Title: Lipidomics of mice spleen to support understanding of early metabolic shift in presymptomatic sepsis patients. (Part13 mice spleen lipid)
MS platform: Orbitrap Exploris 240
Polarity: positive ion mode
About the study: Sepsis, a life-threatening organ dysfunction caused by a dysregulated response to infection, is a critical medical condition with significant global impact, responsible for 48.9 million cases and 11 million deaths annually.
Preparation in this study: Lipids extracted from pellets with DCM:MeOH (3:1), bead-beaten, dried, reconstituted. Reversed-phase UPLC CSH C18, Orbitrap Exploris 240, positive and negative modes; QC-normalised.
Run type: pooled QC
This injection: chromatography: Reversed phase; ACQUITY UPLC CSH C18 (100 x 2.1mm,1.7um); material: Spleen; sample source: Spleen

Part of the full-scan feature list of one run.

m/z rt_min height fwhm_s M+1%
702.211 8.23 1.1e6 6 -
862.184 8.23 1.0e6 8 -
868.244 8.23 9.9e5 8 60
628.194 8.23 7.9e5 63 -
826.701 8.23 4.7e5 5 -
877.157 8.24 2.5e6 10 -
775.595 8.24 1.5e6 11 37
727.143 8.24 6.4e5 6 -
629.195 8.24 5.6e5 50 -
1000.270 8.24 4.7e5 8 -
808.585 8.25 4.2e6 12 60
1169.136 8.25 1.1e6 8 -
763.199 8.25 4.9e5 8 -
746.570 8.27 5.5e6 12 48
224.128 8.27 9.9e5 138 -
1192.167 8.27 9.5e5 9 106
769.585 8.27 5.5e5 7 -
1002.267 8.27 4.7e5 7 -
1206.183 8.27 4.4e5 9 116
1164.137 8.28 4.2e6 8 112
1220.199 8.28 2.1e6 9 -
792.550 8.28 1.3e6 8 58
941.284 8.28 6.0e5 8 90
760.576 8.28 4.8e5 7 -
1221.200 8.29 2.8e6 8 101
1170.131 8.29 5.3e5 6 -
806.568 8.30 1.1e6 10 -
1109.169 8.30 7.2e5 9 49
722.274 8.30 6.2e5 7 -
1104.171 8.31 3.3e6 9 -
781.187 8.31 9.3e5 9 -
821.616 8.31 7.2e5 10 -
723.274 8.31 5.4e5 7 -
788.555 8.31 4.9e5 8 -
1105.171 8.32 3.6e6 9 92
1160.232 8.32 1.1e6 8 93
782.188 8.32 8.6e5 8 67
786.476 8.32 6.3e5 9 46
804.265 8.33 4.3e6 8 75
819.279 8.33 2.3e6 10 -
986.220 8.33 1.4e6 14 91
797.161 8.33 1.1e6 8 -
798.162 8.33 9.6e5 9 -
799.160 8.33 8.2e5 7 -
832.294 8.33 7.8e5 8 68
807.571 8.33 4.8e5 11 -
990.214 8.33 4.2e5 9 43
916.204 8.35 5.6e5 10 -
669.155 8.35 4.5e5 9 -
854.462 8.35 4.3e5 8 62
770.509 8.36 2.0e6 8 41
985.237 8.36 7.5e5 14 -
1132.200 8.36 5.2e5 9 100
792.492 8.36 4.3e5 9 68
1042.280 8.36 4.3e5 25 -
967.283 8.37 1.6e6 7 -
966.282 8.37 1.5e6 8 -
989.215 8.37 7.1e5 16 -
1043.279 8.37 5.0e5 23 -
646.275 8.37 4.6e5 8 56
954.243 8.38 6.1e5 9 91
940.229 8.39 1.3e6 9 -
941.230 8.39 1.3e6 9 80
728.266 8.39 1.2e6 7 54
984.236 8.39 8.2e5 11 -
968.260 8.40 1.9e6 9 90
915.207 8.40 1.1e6 9 -
1044.278 8.40 4.6e5 14 -
804.226 8.41 6.4e5 9 -
805.226 8.41 5.7e5 9 68
917.151 8.41 4.4e5 9 -
956.243 8.41 4.4e5 8 59
918.153 8.41 4.2e5 11 89
860.616 8.43 6.8e5 11 59
866.229 8.44 5.5e5 12 53
836.197 8.46 1.7e6 14 72
864.230 8.48 8.4e5 13 73
814.560 8.50 2.6e6 8 48
792.553 8.51 1.3e6 8 44
778.538 8.51 6.3e5 8 47
796.585 8.52 4.2e6 9 52
838.559 8.52 9.0e5 9 45
742.538 8.53 5.2e6 10 45
702.211 8.53 5.9e5 3 63
718.575 8.55 3.8e6 26 43
1028.224 8.55 5.0e5 7 96
1045.205 8.56 1.2e6 9 90
1044.204 8.56 1.1e6 9 -
1062.217 8.60 6.4e5 17 -
1065.213 8.60 4.4e5 15 -
596.169 8.61 2.7e6 8 53
1064.214 8.63 6.0e5 15 -
729.267 8.64 9.9e5 14 -
822.600 8.64 6.7e5 13 -
724.528 8.67 4.8e5 9 -
1000.199 8.70 7.1e5 10 44
996.200 8.71 2.5e6 9 91
975.083 8.71 1.2e6 9 88
790.572 8.71 7.3e5 11 -
982.185 8.72 5.2e6 9 96
1010.216 8.72 4.0e6 10 99
742.575 8.72 9.4e5 10 45
877.181 8.73 1.6e6 9 51
938.247 8.73 1.1e6 11 83
960.106 8.73 4.7e5 7 81
1074.287 8.74 2.1e6 9 99
875.182 8.74 1.9e6 9 -
728.266 8.74 1.3e6 14 -
791.577 8.74 5.0e5 11 -
889.233 8.74 4.7e5 11 -
890.233 8.74 4.6e5 8 90
910.218 8.75 3.3e6 11 82
876.182 8.75 1.7e6 8 -
751.547 8.75 9.8e5 10 -
730.266 8.75 7.0e5 14 46
881.262 8.76 9.3e5 13 -
894.283 8.76 4.9e5 18 86
852.232 8.77 2.2e6 9 -
854.229 8.77 1.5e6 12 55
750.543 8.78 1.8e6 11 -
910.291 8.80 4.2e5 9 -
880.261 8.81 1.2e6 11 -
882.261 8.81 7.6e5 11 60
711.566 8.83 4.5e5 10 54
760.201 8.86 1.7e6 9 69
768.552 8.86 5.6e5 9 -
772.585 8.88 3.4e6 11 46
1148.305 8.88 1.1e6 11 103
932.623 8.91 5.0e5 9 55
766.537 8.92 1.2e6 11 48
742.538 8.95 1.5e6 10 54
984.237 8.96 7.5e5 13 99
800.559 8.96 6.3e5 10 52
1125.100 8.96 5.6e5 9 101
1132.201 8.97 3.6e6 11 110
817.591 8.97 9.5e5 12 -
371.240 8.97 5.0e5 15 -
940.229 8.97 4.6e5 8 84
1131.185 8.97 4.3e5 10 -
1146.216 8.98 1.6e6 10 105
1087.143 8.98 4.6e5 7 94
969.255 8.98 4.6e5 5 77
797.616 8.99 1.8e6 15 -
998.288 8.99 5.9e5 4 76
915.197 8.99 4.9e5 7 38
886.632 9.00 2.5e6 8 51
816.588 9.00 1.9e6 13 -
762.476 9.00 9.3e5 11 -
1130.186 9.01 5.4e5 8 -
832.583 9.02 1.5e6 9 58
1448.048 9.02 1.3e6 7 79
768.494 9.02 6.6e5 9 45
746.509 9.04 3.1e6 10 46
830.462 9.04 6.7e5 9 -
1072.234 9.05 2.0e6 8 93
822.630 9.05 5.8e5 8 -
763.479 9.05 5.4e5 9 -
968.296 9.08 2.2e6 8 82
931.198 9.08 9.3e5 7 -
955.154 9.08 7.5e5 11 88
1086.250 9.08 6.9e5 8 100
799.603 9.08 4.6e5 16 -
954.281 9.09 5.6e6 7 87
714.250 9.09 5.1e6 9 64
982.312 9.09 4.1e6 8 82
1102.264 9.09 1.7e6 12 -
886.342 9.09 1.0e6 8 75
933.203 9.10 8.0e5 7 58
909.226 9.11 2.1e6 8 -
801.162 9.11 1.7e6 8 74
908.239 9.11 1.1e6 8 -
766.574 9.11 1.1e6 12 49
798.600 9.11 9.8e5 17 -
753.586 9.11 9.3e5 8 56
947.179 9.11 8.9e5 8 82
932.198 9.11 8.0e5 8 -
954.154 9.11 7.7e5 12 -
910.221 9.12 3.1e6 10 86
1101.267 9.12 1.9e6 14 -
1100.267 9.12 1.7e6 13 -
856.583 9.12 1.5e6 8 52
1103.263 9.12 1.2e6 13 62
1076.292 9.12 1.1e6 9 72
1459.093 9.16 7.9e5 8 52
754.541 9.17 2.3e6 10 44
1491.117 9.19 8.0e5 7 52
1146.329 9.19 7.5e5 7 -
808.662 9.19 5.5e5 10 -
818.523 9.20 1.9e6 12 -
754.046 9.20 1.3e6 9 -
203.086 9.20 1.2e6 11 -
1120.826 9.20 1.1e6 7 41
792.554 9.20 1.1e6 8 59
654.210 9.20 8.9e5 20 65
1458.087 9.20 8.0e5 9 -
386.762 9.20 7.3e5 10 41
761.533 9.20 6.1e5 7 66
886.512 9.20 6.0e5 12 -
1128.814 9.20 5.5e5 9 -
787.537 9.20 4.9e5 9 131
